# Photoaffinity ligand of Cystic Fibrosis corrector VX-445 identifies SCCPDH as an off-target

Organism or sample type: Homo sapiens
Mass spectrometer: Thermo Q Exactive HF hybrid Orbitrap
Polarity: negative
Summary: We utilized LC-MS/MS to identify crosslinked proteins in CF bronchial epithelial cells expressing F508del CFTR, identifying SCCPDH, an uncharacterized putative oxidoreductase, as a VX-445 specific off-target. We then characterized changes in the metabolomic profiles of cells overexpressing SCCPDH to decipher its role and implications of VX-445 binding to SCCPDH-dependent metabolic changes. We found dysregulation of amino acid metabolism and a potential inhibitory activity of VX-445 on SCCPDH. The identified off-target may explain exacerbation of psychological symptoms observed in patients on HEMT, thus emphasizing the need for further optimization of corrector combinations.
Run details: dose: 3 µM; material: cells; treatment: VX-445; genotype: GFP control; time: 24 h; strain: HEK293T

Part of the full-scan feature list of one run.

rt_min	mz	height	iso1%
8.40	529.122	5.2e4	-
8.41	116.928	1.2e5	-
8.41	692.075	3.8e4	25
8.42	647.065	1.2e5	25
8.42	422.954	6.1e4	-
8.44	236.023	1.2e5	-
8.45	391.016	5.0e4	18
8.45	115.003	2.6e4	-
8.46	88.040	6.6e4	-
8.47	506.094	4.5e4	18
8.48	116.928	1.2e5	-
8.49	133.013	1.5e5	5
8.51	122.984	3.2e4	-
8.51	191.019	1.2e5	-
8.52	138.984	8.6e4	-
8.52	132.867	5.3e4	-
8.53	497.972	2.5e4	-
8.53	421.005	2.1e5	12
8.53	196.894	1.1e5	-
8.54	444.033	9.8e4	-
8.54	280.036	1.1e5	-
8.55	112.985	1.7e5	-
8.55	378.012	5.7e4	-
8.55	595.949	3.1e4	-
8.55	542.010	2.9e4	28
8.56	158.925	1.6e5	-
8.56	693.926	4.0e4	-
8.57	573.967	1.1e5	-
8.57	791.904	3.6e4	-
8.57	889.881	2.5e4	-
8.58	475.989	1.3e5	6
8.58	671.945	5.3e4	-
8.58	294.927	3.2e4	-
8.59	586.855	7.2e4	-
8.59	836.345	2.3e4	-
8.59	158.925	2.2e5	-
8.59	196.950	4.4e4	-
8.59	769.922	4.1e4	-
8.59	867.899	2.6e4	-
8.60	444.820	4.1e4	-
8.60	512.823	3.1e4	-
8.60	196.894	2.3e5	-
8.60	90.010	5.6e4	-
8.60	80.963	3.7e4	-
8.60	804.792	2.6e4	-
8.60	142.974	2.5e4	-
8.61	488.877	1.8e5	-
8.61	706.815	3.7e4	-
8.61	197.894	2.8e4	-
8.61	776.366	2.4e4	-
8.61	825.355	2.5e4	-
8.61	624.801	2.3e4	-
8.62	261.073	1.6e5	9
8.62	510.859	1.2e5	-
8.62	194.951	2.2e4	-
8.62	684.832	2.2e4	-
8.62	356.999	3.3e4	-
8.62	178.939	2.5e4	-
8.63	178.884	6.6e4	-
8.64	259.022	5.9e4	-
8.64	608.837	5.8e4	-
8.65	314.905	1.7e5	-
8.66	728.797	2.4e4	-
8.66	542.797	2.4e4	-
8.66	112.985	1.7e5	-
8.66	229.012	1.2e5	-
8.67	134.046	7.6e4	-
8.68	630.819	4.5e4	-
8.68	347.040	1.3e5	-
8.68	216.928	1.1e5	-
8.68	198.917	3.5e4	-
8.69	445.017	5.2e4	-
8.69	532.841	5.5e4	-
8.71	434.864	3.6e4	-
8.72	313.044	3.8e4	-
8.72	196.894	1.4e5	-
8.72	116.928	8.3e4	-
8.72	132.029	5.1e4	-
8.74	112.985	1.9e5	-
8.74	134.865	2.4e4	-
8.75	275.089	5.6e4	13
8.78	211.001	2.9e4	-
8.78	112.985	2.1e5	-
8.79	447.059	2.4e4	-
8.79	306.077	1.1e5	11
8.79	326.989	8.5e4	7
8.80	349.082	2.5e4	-
8.80	134.046	7.3e4	-
8.80	219.062	5.0e4	-
8.82	318.076	3.8e4	-
8.82	112.985	2.2e5	-
8.82	134.864	3.9e4	-
8.87	246.073	7.0e4	-
8.89	229.012	5.9e4	-
8.89	164.956	5.5e4	-
8.91	426.013	4.5e4	-
8.91	419.107	4.0e4	-
8.92	321.130	9.9e4	-
8.92	253.050	3.1e4	-
8.93	371.015	2.5e4	-
